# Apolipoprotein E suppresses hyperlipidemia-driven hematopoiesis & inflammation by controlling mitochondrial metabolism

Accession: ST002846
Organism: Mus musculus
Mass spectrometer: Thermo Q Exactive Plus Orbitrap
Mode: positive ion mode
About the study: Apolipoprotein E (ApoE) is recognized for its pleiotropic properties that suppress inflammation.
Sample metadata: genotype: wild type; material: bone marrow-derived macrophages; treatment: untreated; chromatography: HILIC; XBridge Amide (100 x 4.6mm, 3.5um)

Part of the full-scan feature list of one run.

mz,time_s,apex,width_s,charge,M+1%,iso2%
848.554,214,8.1e5,7,-,-,-
240.144,214,8.0e5,8,-,-,-
92.957,214,7.8e5,8,-,-,-
810.677,214,6.7e5,7,-,-,-
85.173,214,6.1e5,8,-,-,-
284.170,214,5.8e5,8,-,-,-
85.286,214,5.3e5,8,-,-,-
88.063,214,5.0e5,8,-,-,-
92.844,214,4.7e5,7,-,-,-
92.731,214,4.4e5,8,-,-,-
93.068,214,4.3e5,7,-,-,-
93.180,214,2.6e5,7,-,-,-
90.177,216,1.8e6,10,-,-,-
89.953,216,1.8e6,8,-,-,-
804.552,216,1.7e6,8,1,55,-
89.840,216,1.7e6,10,-,-,-
824.613,216,1.1e6,8,1,49,-
89.618,216,1.1e6,8,-,-,-
85.508,216,9.4e5,8,-,-,-
89.952,216,8.2e5,10,-,-,-
330.264,216,7.2e5,15,-,-,-
89.729,216,6.3e5,5,-,-,-
89.616,216,5.6e5,8,-,-,-
85.621,216,4.0e5,8,-,-,-
90.287,216,2.8e5,8,-,-,-
86.726,216,2.6e5,7,-,-,-
795.573,217,1.5e6,7,-,-,-
776.557,217,1.5e6,10,1,51,-
778.573,217,1.4e6,10,1,52,-
774.541,217,1.4e6,8,1,46,-
85.396,217,1.4e6,5,-,-,-
764.558,217,1.2e6,11,1,60,-
87.061,217,1.1e6,10,-,-,-
90.091,217,4.1e5,8,-,-,-
254.196,217,3.8e5,15,-,-,-
762.539,217,2.3e5,13,-,-,-
87.399,219,1.8e6,7,-,-,-
778.536,219,1.2e6,7,1,48,-
87.175,219,8.4e5,8,-,-,-
820.524,219,8.4e5,8,1,44,-
